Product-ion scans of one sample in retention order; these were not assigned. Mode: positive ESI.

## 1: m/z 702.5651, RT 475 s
149.1330 2
159.1195 2
173.1279 2
241.1844 1
243.2118 2
261.2210 5
263.2395 1
317.2493 1
339.2834 1
405.3056 23
407.3149 27
409.3277 5
415.3643 1
597.4800 23
617.5129 7
667.5295 1
685.5332 11
702.5630 100

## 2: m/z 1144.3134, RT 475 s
283.2593 7
284.2685 1
309.2766 13
310.2826 5
353.3212 2
617.4996 1
1135.7825 1
1135.8157 4
1144.3264 100

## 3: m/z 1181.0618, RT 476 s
309.2769 5
310.2829 5
313.2722 21
339.2897 18
551.5041 46
577.5182 60
586.5376 22
595.5292 12
612.5560 100
1181.0601 34

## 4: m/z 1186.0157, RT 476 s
591.4951 34
617.5085 100
682.6659 13
1006.7581 4
1168.7966 4
1168.8380 9
1186.0206 35

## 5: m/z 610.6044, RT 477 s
263.2368 4
311.2588 22
313.2756 52
337.2757 37
339.2870 15
355.0650 4
575.4984 100
577.5132 8

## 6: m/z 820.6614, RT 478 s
209.1160 4
521.3829 23
522.3870 3
523.3677 1
547.4007 30
547.4641 3
549.4147 3
549.4752 5
575.4877 2
577.5175 25
634.5663 2
635.5854 3
785.6405 4
803.6173 2
803.6542 6
820.6579 100

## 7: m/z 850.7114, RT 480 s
435.3085 3
491.3842 3
519.4487 3
521.4570 20
523.4686 8
533.4183 8
535.4302 6
549.4897 4
551.4365 3
551.5067 3
559.4354 21
561.4481 6
575.4971 24
577.4459 4
577.5135 9
587.4593 15
589.4876 3
603.5353 3
605.5385 4
615.4854 6
615.5060 4
691.5543 3
693.5573 3
709.6132 6
797.6663 5
815.6742 39
833.6688 7
850.7042 100

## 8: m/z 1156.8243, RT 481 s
266.2835 3
309.2777 11
560.5844 4
561.5828 3
578.5870 51
579.5908 23
652.6713 2
653.6741 6
977.7891 2
1139.8195 4
1139.8633 4
1156.8258 100

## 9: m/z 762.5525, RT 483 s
81.0688 7
102.1350 6
155.1108 5
184.0722 18
265.2521 10
309.2780 19
310.2827 5
313.2882 5
463.3266 22
463.3547 11
467.4247 7
489.3268 4
489.3592 57
489.3814 12
491.3705 29
549.5037 7
573.4894 100
577.5159 83
601.5344 7
745.5984 37
762.5595 32

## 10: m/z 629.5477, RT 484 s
131.0897 1
250.2551 3
262.2521 25
263.2544 15
264.2558 1
264.2778 4
265.2448 1
265.2738 4
280.2706 1
281.2675 3
285.2682 1
313.2545 4
328.2981 3
329.2986 2
330.2909 2
341.3014 2
342.2982 4
387.2880 5
389.3063 4
573.5266 1
594.5248 2
594.5580 8
599.5856 4
611.5277 7
611.5786 10
611.6174 2
629.5546 100

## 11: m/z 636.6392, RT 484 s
59.0641 18
245.2246 4
337.2755 24
339.2908 23
601.5198 52
618.5854 7
619.5136 5
619.5339 2
619.5579 2
636.6406 100

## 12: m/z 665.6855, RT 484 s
337.2741 16
338.2763 16
339.2895 17
340.2927 17
365.3054 13
366.3090 15
367.3220 15
368.3252 20
630.5531 100
648.5641 28

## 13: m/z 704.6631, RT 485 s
59.0653 9
100.1093 1
175.1462 1
184.0678 2
309.2806 7
310.2840 2
319.1953 1
381.3021 5
385.3226 4
407.3224 1
489.3890 3
517.4160 1
517.4403 2
543.4503 3
599.4880 6
628.5850 2
628.6133 3
687.5111 2
687.5370 2
704.6646 100

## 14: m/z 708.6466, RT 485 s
88.0769 11
88.1143 100
100.1161 9
335.1743 7
551.3315 7
607.3920 9
626.5084 12
626.5326 9
663.4567 20
663.4832 6
673.5661 12
675.4557 9
691.4915 16
691.5750 13

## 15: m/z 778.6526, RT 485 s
221.0468 2
313.2780 4
465.3927 7
479.3549 11
481.3870 3
487.3784 2
489.3936 3
491.4242 3
505.3845 13
507.4048 4
519.3865 2
522.4064 3
533.4073 3
535.4349 3
547.4813 5
549.4828 3
561.4514 5
563.4464 2
573.4858 6
575.5038 31
589.4798 4
591.4989 5
603.5362 6
617.5093 3
719.5220 2
743.6154 11
761.6248 15
778.6472 100

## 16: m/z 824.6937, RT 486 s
465.3597 12
467.3760 40
491.3745 86
493.3890 10
495.4397 8
507.4002 4
525.4027 4
533.4178 9
549.4899 10
551.4218 11
575.5031 53
577.5153 8
607.5054 5
617.5210 5
729.5988 9
747.6053 5
789.6561 47
806.6773 11
807.6356 5
807.6700 5
824.6898 100

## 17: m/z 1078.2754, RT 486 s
283.2559 2
283.2636 6
309.2812 13
310.2865 4
1069.7709 1
1078.2794 100

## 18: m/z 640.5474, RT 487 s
337.2741 4
338.2795 6
339.2863 9
340.2916 10
341.2988 11
342.3077 7
343.3120 5
355.2848 6
367.2851 12
369.3004 10
381.3006 14
395.3147 4
535.4714 21
604.5405 6
605.5416 100
640.5557 81

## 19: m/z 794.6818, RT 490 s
132.1360 6
294.0779 10
477.4029 16
479.3691 13
479.4059 26
493.3974 8
494.3881 11
495.3726 53
495.4035 8
495.4411 11
497.3806 7
503.3989 10
517.4312 6
521.3801 16
521.4566 9
523.3887 11
523.4011 30
523.4780 9
532.3083 12
549.4774 17
575.5000 100
577.5025 34
591.4744 6
601.5232 33
603.5284 6
605.5435 24
759.6472 67
777.6396 12

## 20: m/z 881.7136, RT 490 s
279.2372 6
521.3868 8
522.3839 12
547.4850 12
549.4855 38
550.4933 50
552.4934 8
562.4434 5
564.4722 8
566.5026 6
578.5162 4
589.4808 78
590.4857 100
591.4987 18
592.5061 21
601.4429 4
604.5448 5
617.5424 8
618.5215 11
625.4432 4
828.6932 10
828.7165 9
828.7487 11
845.7252 12
846.7228 59
846.7554 13
864.7133 12
864.7452 15

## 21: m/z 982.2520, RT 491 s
267.0024 3
281.0549 5
297.0865 2
309.2755 2
341.0185 6
355.0673 16
371.1019 19
415.0425 1
429.0843 9
445.1174 14
519.1365 4
593.1592 1
982.2493 100

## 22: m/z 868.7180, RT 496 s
239.2355 2
313.2805 1
437.3270 2
467.3734 2
477.3569 1
505.3920 2
509.3842 7
517.3796 1
523.4739 21
535.3982 11
549.4971 1
561.4520 13
577.4391 1
577.4562 2
577.5150 8
589.4855 7
595.4470 1
612.4758 1
617.5211 1
693.5651 8
773.6266 4
791.6055 3
808.6664 1
817.6954 5
833.6870 2
850.7171 2
851.6915 1
868.7207 100

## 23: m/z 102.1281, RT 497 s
58.0685 12
60.0484 59
60.0850 19
74.0990 9
102.1293 100

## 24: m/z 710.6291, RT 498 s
74.0981 15
100.1136 5
114.0972 1
319.2399 1
338.1932 2
408.3149 1
437.3148 1
521.4639 1
579.5408 1
647.6237 1
650.4625 2
693.5274 1
693.5713 5
710.6286 100

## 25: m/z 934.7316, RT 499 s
313.2740 1
337.2581 1
467.3723 1
491.3667 2
547.4790 2
549.4872 1
551.3918 1
575.5002 7
577.5175 2
597.4913 1
601.5194 2
602.5197 2
603.5216 2
615.5018 3
616.5063 2
617.5016 5
618.5118 1
619.5186 4
643.5377 1
661.4752 1
810.6461 3
813.6544 1
853.7334 1
881.7545 17
899.7468 13
917.6854 1
917.7287 1
934.7247 100

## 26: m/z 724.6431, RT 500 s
88.1134 52
451.3412 4
521.4546 4
577.5159 10
724.6410 100

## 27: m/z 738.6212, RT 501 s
102.1286 15
439.3357 4
439.3533 3
465.3549 12
467.3681 6
549.4852 50
577.5161 8
605.5427 5
703.5734 4
721.5896 3
738.6312 100

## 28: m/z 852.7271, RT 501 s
277.2135 3
437.3298 2
463.3732 2
467.3731 2
479.3706 2
495.4409 2
507.4088 3
521.4493 2
523.4704 18
533.4346 2
549.4803 3
551.5107 3
561.4457 21
563.4664 2
575.5028 4
577.5152 12
578.5103 2
579.4606 8
589.4772 12
603.5259 2
607.4904 3
693.5729 4
711.6257 2
799.6770 4
801.6605 2
817.6831 22
835.6885 6
852.7206 100

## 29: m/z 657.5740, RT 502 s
238.2199 2
310.0503 2
355.2856 3
356.2895 2
357.2921 4
358.2918 2
381.2999 5
382.2990 16
383.3076 26
384.3143 22
385.3203 12
386.3257 6
410.3274 1
410.3445 2
411.3379 4
412.3388 3
523.4536 2
549.4879 2
550.4878 7
551.4949 16
552.4940 34
579.5323 2
580.5341 4
592.3792 2
605.5544 1
657.5743 100

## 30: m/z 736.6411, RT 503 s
74.0978 9
88.1131 9
89.1170 2
100.1139 10
178.9959 1
195.0004 1
309.2773 2
336.1856 7
392.2017 3
392.2227 1
410.2135 2
412.2420 3
431.2801 3
611.2485 1
631.6198 7
649.6286 1
676.4693 7
676.4887 14
701.5582 4
719.5714 12
736.6405 100

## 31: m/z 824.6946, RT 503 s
259.2047 2
261.2241 3
277.2139 5
313.2743 2
333.2477 1
495.4407 32
507.3878 1
517.4270 5
533.4201 16
535.4444 2
545.4473 2
545.4704 2
549.4846 5
551.5040 2
561.4487 14
571.4711 2
573.4843 5
577.5178 12
589.4847 10
601.5344 2
755.6423 2
771.6460 5
773.6646 9
789.6016 2
789.6550 10
806.6739 3
806.7070 2
824.6940 100

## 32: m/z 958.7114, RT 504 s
265.2523 1
309.2792 18
459.3690 2
577.4828 1
615.4833 1
641.4526 1
641.5205 1
674.5094 1
828.6407 1
900.7381 1
923.7070 3
923.7486 3
923.7801 2
940.7813 2
941.7231 3
941.7773 1
950.2176 4
958.7086 100

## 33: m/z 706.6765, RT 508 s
263.2356 6
407.3145 53
409.3294 100
411.3474 5
435.3460 46
463.3738 4
489.3922 36
491.4054 11
517.4225 12
519.4387 31
545.4532 4
573.4849 49
601.5159 56
689.5686 16

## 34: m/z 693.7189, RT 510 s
88.1138 46
262.2538 6
339.2882 2
393.3427 2
394.3376 2
395.3582 2
588.6097 3
606.6221 15
630.6198 20
648.6329 7
658.5814 13
676.5942 5
693.7224 100

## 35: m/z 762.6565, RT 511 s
74.0977 11
100.1130 6
149.0653 1
184.0651 1
184.0739 1
185.0698 1
281.0526 5
282.0522 3
283.0492 6
284.0511 1
285.0480 2
339.2917 1
343.0172 3
343.0269 1
357.0523 1
357.0777 2
417.0385 5
431.0901 2
432.0874 4
504.1145 2
505.1053 4
575.5088 2
577.5114 19
621.6022 2
702.5515 4
703.5057 2
762.6595 100

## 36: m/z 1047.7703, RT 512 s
309.2740 100
311.2914 28
1030.6848 52

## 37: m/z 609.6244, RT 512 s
123.1219 1
266.2859 5
267.2862 11
268.2914 7
269.2924 2
284.2905 1
285.2956 1
286.3026 1
338.2820 4
340.3699 2
341.3548 3
342.3588 4
343.3665 2
591.5647 7
591.6169 31
609.6277 100

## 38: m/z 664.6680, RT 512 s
59.0637 16
266.2905 3
278.2880 5
279.2897 10
280.2976 2
298.3036 1
363.2661 2
496.2583 3
496.2771 3
549.4913 4
606.6150 7
628.5980 2
628.6257 3
629.5141 2
629.5353 6
629.5656 2
645.6329 2
646.6379 34
647.5494 8
647.5947 5
664.6641 100

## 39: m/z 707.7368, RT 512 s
407.3163 35
408.3194 61
409.3314 42
410.3351 62
412.3487 5
433.3311 4
434.3341 8
574.4897 15
601.5174 10
602.5223 100
690.5740 19

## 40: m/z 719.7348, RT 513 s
88.1142 32
266.2868 2
604.5394 3
614.6226 2
632.6332 12
701.6564 1
719.7386 100

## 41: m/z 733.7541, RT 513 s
435.3460 69
436.3510 100
437.3581 9
438.3636 12
462.3635 5
489.3948 9
490.3965 20
516.4125 5
518.4316 12
545.4517 5
546.4533 19
572.4792 8
599.5010 13
600.5052 84
698.5753 9
716.5918 40

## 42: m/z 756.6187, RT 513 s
313.2749 10
383.3136 5
435.3442 8
437.3649 3
457.3310 5
465.3898 10
489.4097 3
523.4713 7
551.5031 51
579.5248 4
623.5224 3
651.5304 5
664.5997 3
671.6151 4
706.6287 6
710.6250 3
710.6680 3
720.6311 6
738.6464 49
738.6843 3
739.5598 2
739.5920 3
739.6481 7
756.6171 100

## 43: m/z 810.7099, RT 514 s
493.4246 22
495.4417 45
519.4409 32
521.4553 53
523.4701 6
537.4492 5
547.4733 33
549.4887 20
565.4742 2
575.5065 21
577.5194 14
603.5343 3
775.6808 33
793.6923 18
810.7087 100

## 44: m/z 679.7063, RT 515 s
74.0972 16
408.3273 10
606.6314 37
644.5862 6
679.7046 100

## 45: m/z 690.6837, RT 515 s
59.0623 7
59.0701 9
337.2772 9
369.3347 37
393.2648 5
549.4882 12
575.4984 42
575.5251 18
655.5400 3
672.6151 13
690.6846 100

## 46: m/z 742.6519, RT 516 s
155.1116 4
313.2739 19
313.2960 4
363.2784 6
443.3057 5
443.3280 6
451.3789 16
451.3894 5
468.3736 8
469.3316 21
469.3795 18
519.4349 29
521.4496 45
521.4737 6
525.3754 7
549.5097 5
551.5050 100
552.5104 24
553.5051 42
575.4922 18
601.5164 6
627.5452 8
707.5032 4
707.5381 18
707.5896 8
742.6516 79

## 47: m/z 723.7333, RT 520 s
59.0626 30
88.1134 25
217.1992 3
264.2671 2
423.3475 3
424.3318 6
425.3470 4
425.3790 2
438.3546 3
450.3771 2
576.4904 6
580.3551 7
590.5204 4
608.5663 2
618.6193 19
636.6124 5
663.4537 7
688.6263 3
691.6017 2
706.4651 5
706.4998 40
723.7327 100

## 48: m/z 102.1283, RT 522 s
58.0692 14
60.0483 48
60.0852 14
72.0848 3
74.0982 9
102.1292 100

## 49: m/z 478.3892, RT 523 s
88.1146 100
478.3937 51

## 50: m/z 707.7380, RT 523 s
69.0467 2
88.1139 42
407.3109 2
408.3189 4
409.3248 3
410.3234 2
433.3310 2
434.3261 2
437.3658 2
440.3839 2
465.3985 2
520.4330 2
521.4670 2
523.4665 3
524.4679 7
550.4893 3
602.5223 5
602.6172 2
620.6310 14
672.5999 3
707.7371 100

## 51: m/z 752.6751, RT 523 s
88.1139 38
493.4243 5
521.4565 16
549.4849 9
577.5119 2
717.5909 2
752.6719 100

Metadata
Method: positive ion mode
Run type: pooled QC
Title: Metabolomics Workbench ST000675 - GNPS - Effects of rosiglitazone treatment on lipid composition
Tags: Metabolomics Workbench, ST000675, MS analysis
